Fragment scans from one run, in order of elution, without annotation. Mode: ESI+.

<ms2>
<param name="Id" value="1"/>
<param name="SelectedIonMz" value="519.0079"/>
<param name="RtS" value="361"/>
<mz>185.9448 227.9220 294.8675 301.9216 318.9027 374.8426 395.4794 412.8582 426.8852 451.4906 452.4982 466.1562 472.2968 481.3852 498.4950 507.4984 509.4857 519.0129</mz>
<intensity>10 9 13 10 11 10 13 13 12 20 10 11 10 12 76 100 12 12</intensity>
</ms2>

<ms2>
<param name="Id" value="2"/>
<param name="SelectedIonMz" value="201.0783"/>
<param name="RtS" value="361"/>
<mz>118.0355 123.1206</mz>
<intensity>26 100</intensity>
</ms2>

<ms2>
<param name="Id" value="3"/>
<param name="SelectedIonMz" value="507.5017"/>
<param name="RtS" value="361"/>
<mz>227.9317 284.8625 290.8989 321.9052 341.9332 348.9805 392.8473 395.4869 396.3568 409.9498 424.4693 452.9160 453.9536 460.8336 484.9695 498.5023 499.0790 507.4987</mz>
<intensity>29 22 22 24 27 25 41 25 33 32 23 23 24 29 23 25 23 100</intensity>
</ms2>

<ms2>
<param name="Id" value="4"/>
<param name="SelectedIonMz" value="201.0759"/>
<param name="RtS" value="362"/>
<mz>152.0773 153.9566 154.1202 159.9648 183.9661 191.9766 201.0741</mz>
<intensity>27 9 24 26 16 15 100</intensity>
</ms2>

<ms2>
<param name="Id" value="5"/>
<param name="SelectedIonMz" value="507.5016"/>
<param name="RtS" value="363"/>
<mz>216.9569 232.9273 284.8625 330.1743 342.9394 354.8492 370.7933 370.8804 382.8005 411.8277 450.8384 451.3722 451.9889 488.9784 498.4947 499.4980 502.2369 507.5016</mz>
<intensity>25 21 18 21 17 21 23 18 20 19 21 18 21 23 27 20 35 100</intensity>
</ms2>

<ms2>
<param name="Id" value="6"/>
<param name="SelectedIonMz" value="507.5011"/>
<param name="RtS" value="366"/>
<mz>227.9302 293.9318 320.9169 334.2614 347.8327 377.8778 386.1128 393.3370 404.9531 433.9469 448.3688 454.9577 459.2477 468.8208 493.8035 498.4867 505.2715 507.5005</mz>
<intensity>28 30 27 29 28 22 33 29 29 33 27 29 36 29 28 65 24 100</intensity>
</ms2>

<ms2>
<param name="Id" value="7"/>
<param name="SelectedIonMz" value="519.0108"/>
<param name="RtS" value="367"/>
<mz>95.0117 286.1808 320.9216 321.9316 346.8287 371.8962 385.2540 424.8090 433.8289 439.9926 443.0063 446.2684 452.8163 498.4976 506.8017 507.4977 509.0721 519.0070</mz>
<intensity>15 11 11 17 10 12 13 19 12 12 19 13 13 60 12 100 15 34</intensity>
</ms2>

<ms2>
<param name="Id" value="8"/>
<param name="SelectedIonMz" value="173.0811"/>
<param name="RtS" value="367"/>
<mz>119.0858 149.9494 156.9615 173.0774</mz>
<intensity>26 19 15 100</intensity>
</ms2>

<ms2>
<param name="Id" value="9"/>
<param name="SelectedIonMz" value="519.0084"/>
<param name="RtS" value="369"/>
<mz>118.0931 305.1377 312.8330 321.9268 370.9732 379.8461 389.8430 429.7940 451.5003 477.2918 480.4787 493.8463 498.4941 498.9869 507.4990 511.0160 511.0418 519.0154</mz>
<intensity>17 13 17 17 19 15 13 23 29 19 16 22 58 24 100 16 18 13</intensity>
</ms2>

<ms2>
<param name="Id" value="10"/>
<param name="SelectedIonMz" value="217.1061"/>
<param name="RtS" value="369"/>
<mz>157.0318 197.9851 214.8845 217.1057</mz>
<intensity>5 8 7 100</intensity>
</ms2>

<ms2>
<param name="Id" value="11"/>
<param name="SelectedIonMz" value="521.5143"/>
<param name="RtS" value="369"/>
<mz>214.0554 229.9208 287.0648 294.8330 342.9384 377.9786 431.4875 436.7959 442.4840 451.4914 467.1871 470.7976 489.9237 498.4922 499.5030 506.8195 507.4941 508.0006</mz>
<intensity>29 21 17 23 25 27 25 17 21 19 18 18 20 73 19 17 100 33</intensity>
</ms2>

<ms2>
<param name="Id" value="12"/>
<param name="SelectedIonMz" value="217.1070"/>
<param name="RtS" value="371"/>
<mz>80.9468 157.0842 174.9716 190.9237 199.0649 217.1046</mz>
<intensity>10 8 1 15 9 100</intensity>
</ms2>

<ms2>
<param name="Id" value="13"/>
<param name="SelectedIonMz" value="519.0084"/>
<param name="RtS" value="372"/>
<mz>95.0101 324.3427 350.9771 365.8596 392.8650 398.2485 407.9196 408.2105 415.4218 424.0696 433.9157 441.9845 482.8052 493.3553 498.4975 499.0158 507.4950 507.9995</mz>
<intensity>20 25 18 24 21 26 21 29 20 17 22 20 17 31 40 35 100 31</intensity>
</ms2>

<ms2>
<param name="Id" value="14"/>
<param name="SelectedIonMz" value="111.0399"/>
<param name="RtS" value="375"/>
<mz>79.0152 88.0237 99.0099</mz>
<intensity>54 100 28</intensity>
</ms2>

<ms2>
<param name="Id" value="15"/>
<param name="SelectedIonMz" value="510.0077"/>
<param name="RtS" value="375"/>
<mz>292.8391 324.8756 330.9079 334.0280 342.9278 369.0364 386.8875 392.9277 451.4822 451.9530 462.0009 469.0669 481.9081 498.4998 498.8482 499.5037 507.5009 507.8324</mz>
<intensity>35 21 25 26 21 23 22 26 26 26 21 29 33 72 36 24 100 22</intensity>
</ms2>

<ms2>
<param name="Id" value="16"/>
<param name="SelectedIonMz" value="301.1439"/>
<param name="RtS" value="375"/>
<mz>88.0405 191.0839 202.9445 227.0546 281.0912 283.1762 284.0222 284.1984 299.1440 299.1740 301.1429</mz>
<intensity>12 6 11 7 7 25 2 7 5 4 100</intensity>
</ms2>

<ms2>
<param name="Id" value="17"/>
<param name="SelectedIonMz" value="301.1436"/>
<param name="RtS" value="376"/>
<mz>177.1180 191.0057 211.9642 242.9022 252.9093 254.8671 256.9208 265.1480 276.9326 283.1732 295.0809 299.1457 301.1453</mz>
<intensity>12 13 2 7 8 5 13 7 3 8 8 4 100</intensity>
</ms2>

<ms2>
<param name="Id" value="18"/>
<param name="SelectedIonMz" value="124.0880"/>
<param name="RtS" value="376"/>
<mz>123.0922 124.0571 124.0863 124.2141</mz>
<intensity>18 16 100 8</intensity>
</ms2>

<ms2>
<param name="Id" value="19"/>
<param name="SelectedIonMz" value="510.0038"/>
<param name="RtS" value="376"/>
<mz>223.8928 279.2049 297.3336 301.1418 308.2918 319.9351 322.8954 338.8990 404.4958 429.3302 436.9766 462.8035 464.0099 498.4982 498.9931 507.5015 508.0016 508.4911</mz>
<intensity>24 21 21 21 20 20 25 23 21 26 22 21 24 27 22 100 28 25</intensity>
</ms2>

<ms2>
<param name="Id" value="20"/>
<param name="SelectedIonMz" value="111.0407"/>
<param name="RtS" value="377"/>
<mz>96.9829 100.0161 100.9584 109.0400</mz>
<intensity>25 95 90 100</intensity>
</ms2>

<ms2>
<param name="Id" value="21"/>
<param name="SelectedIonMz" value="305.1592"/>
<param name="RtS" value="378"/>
<mz>96.0419 133.0358 176.0003 193.1946 209.0091 262.1070 276.9004 289.1740 305.1570</mz>
<intensity>11 9 10 10 1 6 14 8 100</intensity>
</ms2>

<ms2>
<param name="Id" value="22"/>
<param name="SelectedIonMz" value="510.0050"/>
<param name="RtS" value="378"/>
<mz>95.0108 186.9904 307.8811 383.7568 387.8799 399.3652 432.3323 447.5031 470.7888 474.7785 482.9439 492.8524 497.4643 498.4794 498.5991 507.5003 508.0261 508.4991</mz>
<intensity>22 28 22 24 13 20 17 24 13 11 13 14 27 18 23 100 10 15</intensity>
</ms2>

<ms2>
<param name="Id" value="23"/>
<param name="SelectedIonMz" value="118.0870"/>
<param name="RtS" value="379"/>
<mz>118.0880</mz>
<intensity>100</intensity>
</ms2>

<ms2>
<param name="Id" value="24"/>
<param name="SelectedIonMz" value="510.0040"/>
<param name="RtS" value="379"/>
<mz>99.9897 247.9411 261.9629 283.8434 291.8534 317.3322 320.8786 328.7870 361.9450 366.8865 434.9611 439.8369 446.8572 456.7769 481.1381 490.8423 498.4947 507.5052</mz>
<intensity>28 28 17 35 26 24 23 18 18 18 23 28 35 26 24 18 75 100</intensity>
</ms2>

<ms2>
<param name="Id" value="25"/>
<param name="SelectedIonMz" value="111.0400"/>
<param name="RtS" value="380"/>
<mz>74.9736 79.0193 87.0017 88.0265 99.0143 100.0305</mz>
<intensity>39 100 59 78 76 61</intensity>
</ms2>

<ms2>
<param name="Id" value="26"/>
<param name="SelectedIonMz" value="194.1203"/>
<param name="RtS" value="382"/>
<mz>133.9299 156.9649 176.9828 177.0501 181.1136 194.1221</mz>
<intensity>17 17 72 20 12 100</intensity>
</ms2>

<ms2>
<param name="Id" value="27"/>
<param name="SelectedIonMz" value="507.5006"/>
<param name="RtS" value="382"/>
<mz>338.8976 339.9838 344.1933 350.3915 367.8174 381.9462 390.8936 391.8549 399.8583 408.8622 446.8661 451.4823 453.9599 454.7829 455.1269 465.8546 498.4932 507.5022</mz>
<intensity>31 32 30 22 32 23 29 50 22 21 11 35 19 15 20 30 46 100</intensity>
</ms2>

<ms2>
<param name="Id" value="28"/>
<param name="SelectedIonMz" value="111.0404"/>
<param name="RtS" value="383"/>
<mz>79.0161 82.0154 88.0247 88.9615 97.0295 97.9532 98.0259 98.8727 99.0116 100.0305</mz>
<intensity>38 6 7 7 100 25 34 3 51 40</intensity>
</ms2>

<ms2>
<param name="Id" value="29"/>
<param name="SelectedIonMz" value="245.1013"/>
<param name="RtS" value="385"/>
<mz>193.9665 194.9058 216.9374 233.1084</mz>
<intensity>26 13 100 91</intensity>
</ms2>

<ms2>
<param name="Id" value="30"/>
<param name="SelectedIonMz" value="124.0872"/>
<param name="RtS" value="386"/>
<mz>96.0859 124.0882</mz>
<intensity>19 100</intensity>
</ms2>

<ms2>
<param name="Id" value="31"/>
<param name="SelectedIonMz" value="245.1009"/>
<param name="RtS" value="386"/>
<mz>95.0827 97.1009 195.9142 212.1433 245.1006</mz>
<intensity>9 29 19 37 100</intensity>
</ms2>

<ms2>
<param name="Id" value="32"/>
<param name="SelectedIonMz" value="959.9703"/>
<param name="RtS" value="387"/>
<mz>101.0540 293.0089 711.6625 732.7574 752.8370 754.1867 817.6115 822.0923 828.1828 855.0150 892.7278 903.6650 909.7048 914.5794 940.9581 944.5830 957.9745 959.9730</mz>
<intensity>22 14 23 22 16 15 15 16 15 15 21 12 14 19 15 16 11 100</intensity>
</ms2>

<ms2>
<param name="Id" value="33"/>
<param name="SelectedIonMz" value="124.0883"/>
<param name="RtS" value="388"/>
<mz>104.0281</mz>
<intensity>100</intensity>
</ms2>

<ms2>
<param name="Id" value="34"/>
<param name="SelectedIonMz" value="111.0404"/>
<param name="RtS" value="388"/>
<mz>74.9324 88.0234 92.9392 97.0266</mz>
<intensity>88 90 96 100</intensity>
</ms2>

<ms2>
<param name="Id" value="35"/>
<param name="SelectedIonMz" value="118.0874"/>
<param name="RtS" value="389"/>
<mz>114.9555 118.0883</mz>
<intensity>5 100</intensity>
</ms2>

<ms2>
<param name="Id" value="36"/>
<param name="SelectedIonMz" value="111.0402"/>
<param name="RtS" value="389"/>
<mz>79.0190 88.0244 100.9595</mz>
<intensity>60 100 49</intensity>
</ms2>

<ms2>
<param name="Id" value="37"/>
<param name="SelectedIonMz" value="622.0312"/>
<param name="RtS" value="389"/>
<mz>127.9926 291.9084 320.1886 329.9615 331.8891 331.9885 359.8682 360.8742 374.8081 393.3251 408.3613 448.8347 462.7802 513.9650 540.0029 583.7642 616.8867 622.0326</mz>
<intensity>16 16 19 16 24 14 16 16 16 26 22 20 16 22 14 16 16 100</intensity>
</ms2>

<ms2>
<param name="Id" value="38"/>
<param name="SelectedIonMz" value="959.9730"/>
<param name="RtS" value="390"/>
<mz>131.0749 309.2812 415.1334 481.0466 636.0073 652.8118 668.2068 704.3724 734.6169 757.9854 840.6801 861.1029 866.0846 882.3154 903.6257 931.8328 942.3397 957.9769</mz>
<intensity>83 52 36 34 41 34 47 64 100 72 55 62 50 58 33 75 31 36</intensity>
</ms2>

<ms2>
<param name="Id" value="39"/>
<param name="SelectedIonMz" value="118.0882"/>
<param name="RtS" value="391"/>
<mz>118.0341 118.0843 118.1285</mz>
<intensity>12 100 11</intensity>
</ms2>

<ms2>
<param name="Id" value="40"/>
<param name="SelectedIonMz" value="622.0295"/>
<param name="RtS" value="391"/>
<mz>291.1644 309.9468 310.2896 358.9579 368.8665 399.3565 411.3266 416.7624 457.9927 469.8305 491.7768 522.7318 527.2183 547.5570 556.9554 588.2414 602.8828 622.0353</mz>
<intensity>12 20 17 19 15 15 14 13 16 23 23 14 14 18 15 22 18 100</intensity>
</ms2>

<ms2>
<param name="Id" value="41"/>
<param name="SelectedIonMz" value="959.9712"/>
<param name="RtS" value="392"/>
<mz>264.8935 340.8495 521.3222 604.7115 657.0202 671.2648 710.7007 812.6337 823.1381 846.6404 882.5524 888.6163 923.0125 923.7198 924.6232 924.8439 953.7791 959.9660</mz>
<intensity>19 32 19 6 10 7 12 11 15 14 10 19 18 21 19 29 24 100</intensity>
</ms2>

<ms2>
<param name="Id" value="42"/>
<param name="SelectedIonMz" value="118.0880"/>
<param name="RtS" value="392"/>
<mz>118.0395 118.0871 118.1170</mz>
<intensity>25 100 12</intensity>
</ms2>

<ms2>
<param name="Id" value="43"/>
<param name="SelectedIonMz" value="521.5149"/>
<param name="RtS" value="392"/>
<mz>199.1457 250.9034 256.9691 266.8475 308.8847 310.2802 365.8097 369.2272 387.8877 404.4961 428.3459 450.9590 498.4939 498.5437 507.5006 518.9760 519.3299 521.5136</mz>
<intensity>35 36 32 43 37 44 45 43 32 32 37 37 100 48 96 40 34 37</intensity>
</ms2>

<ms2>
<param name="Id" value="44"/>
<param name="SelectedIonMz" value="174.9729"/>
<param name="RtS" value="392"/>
<mz>130.9651 151.9418 154.0369 174.9735</mz>
<intensity>26 16 29 100</intensity>
</ms2>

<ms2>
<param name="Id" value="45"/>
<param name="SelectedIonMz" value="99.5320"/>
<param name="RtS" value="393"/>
<mz>88.0233 89.8873 97.0279</mz>
<intensity>100 8 37</intensity>
</ms2>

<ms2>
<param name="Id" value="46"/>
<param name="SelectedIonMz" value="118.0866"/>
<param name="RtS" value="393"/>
<mz>100.0267 118.0874</mz>
<intensity>15 100</intensity>
</ms2>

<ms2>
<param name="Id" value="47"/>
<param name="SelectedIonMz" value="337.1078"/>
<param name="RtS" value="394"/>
<mz>151.1006 170.8529 284.8597 319.1289 326.9149 331.2095 337.1071</mz>
<intensity>23 10 3 11 17 14 100</intensity>
</ms2>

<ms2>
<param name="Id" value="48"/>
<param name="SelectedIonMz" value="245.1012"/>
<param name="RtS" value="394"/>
<mz>95.0835 124.0921 148.9730 243.1323 245.1004</mz>
<intensity>26 29 19 5 100</intensity>
</ms2>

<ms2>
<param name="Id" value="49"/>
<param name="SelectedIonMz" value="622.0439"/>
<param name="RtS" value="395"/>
<mz>213.2208 249.9228 285.8522 294.8503 331.9573 356.8733 365.1349 383.8120 393.8152 485.7364 499.3060 518.7874 525.0952 540.0079 571.8475 573.5638 586.8473 619.4333</mz>
<intensity>36 28 30 31 28 46 39 28 42 29 47 37 43 100 43 64 45 25</intensity>
</ms2>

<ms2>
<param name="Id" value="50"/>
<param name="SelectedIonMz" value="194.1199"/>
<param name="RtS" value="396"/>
<mz>107.0508 136.0448 174.9875 175.9715 176.9962 194.1186</mz>
<intensity>34 10 50 43 32 100</intensity>
</ms2>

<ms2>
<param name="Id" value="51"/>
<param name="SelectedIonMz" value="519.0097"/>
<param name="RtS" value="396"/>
<mz>219.2028 256.9600 283.2748 322.8488 334.3560 398.8581 413.2488 451.4885 453.9390 461.8211 467.3478 472.8186 498.5000 502.3014 507.4941 510.4966 516.4934 519.0093</mz>
<intensity>20 33 21 40 18 24 21 20 15 18 26 15 34 25 100 29 56 61</intensity>
</ms2>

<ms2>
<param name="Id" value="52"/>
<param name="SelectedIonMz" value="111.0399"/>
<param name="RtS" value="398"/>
<mz>83.8941 88.0253 92.9424 97.0291 100.1114 106.0152</mz>
<intensity>34 82 61 100 18 75</intensity>
</ms2>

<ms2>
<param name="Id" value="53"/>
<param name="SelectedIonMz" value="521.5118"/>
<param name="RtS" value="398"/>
<mz>249.8973 262.9147 304.3316 304.8342 321.9253 366.8635 389.8491 395.4824 419.2568 427.8430 442.4788 443.5189 451.4962 498.5078 498.7319 507.5039 508.0063 516.4989</mz>
<intensity>28 37 24 28 54 28 25 27 23 33 33 32 37 37 26 100 26 33</intensity>
</ms2>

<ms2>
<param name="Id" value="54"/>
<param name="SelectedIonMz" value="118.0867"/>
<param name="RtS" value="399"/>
<mz>100.0223 118.0895</mz>
<intensity>23 100</intensity>
</ms2>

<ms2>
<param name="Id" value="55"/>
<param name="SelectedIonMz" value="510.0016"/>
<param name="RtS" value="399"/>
<mz>167.9369 213.9741 229.9144 238.9519 293.1677 379.9231 392.8270 404.4969 453.9438 454.1790 507.5011</mz>
<intensity>19 30 19 17 3 7 19 35 19 17 100</intensity>
</ms2>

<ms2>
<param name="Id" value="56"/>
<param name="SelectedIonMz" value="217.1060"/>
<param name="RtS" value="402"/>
<mz>193.9614 217.1070</mz>
<intensity>11 100</intensity>
</ms2>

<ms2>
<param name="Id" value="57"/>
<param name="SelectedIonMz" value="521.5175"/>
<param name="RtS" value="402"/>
<mz>95.0085 198.1040 298.1925 302.9139 320.9110 324.7973 331.9685 349.3628 350.3997 359.0178 424.8305 489.4843 492.4658 498.5012 498.9848 507.5041 511.0147 520.0126</mz>
<intensity>33 32 33 46 31 29 33 27 40 37 40 28 45 71 29 100 28 27</intensity>
</ms2>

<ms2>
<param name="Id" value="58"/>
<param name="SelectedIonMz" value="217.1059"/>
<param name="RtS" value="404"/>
<mz>200.9263 217.1066</mz>
<intensity>9 100</intensity>
</ms2>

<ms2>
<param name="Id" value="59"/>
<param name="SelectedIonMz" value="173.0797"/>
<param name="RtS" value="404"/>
<mz>133.9772 149.0690 151.9365 173.0774</mz>
<intensity>15 14 11 100</intensity>
</ms2>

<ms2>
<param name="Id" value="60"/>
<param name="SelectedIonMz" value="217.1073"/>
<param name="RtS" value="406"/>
<mz>157.0236 160.1089 174.9690 198.9709 200.9233</mz>
<intensity>63 100 85 49 89</intensity>
</ms2>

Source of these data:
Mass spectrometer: maXis
Method: C18 reverse phase, ESI positive, maXis
Run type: blank
Project: Shiseido skin samples
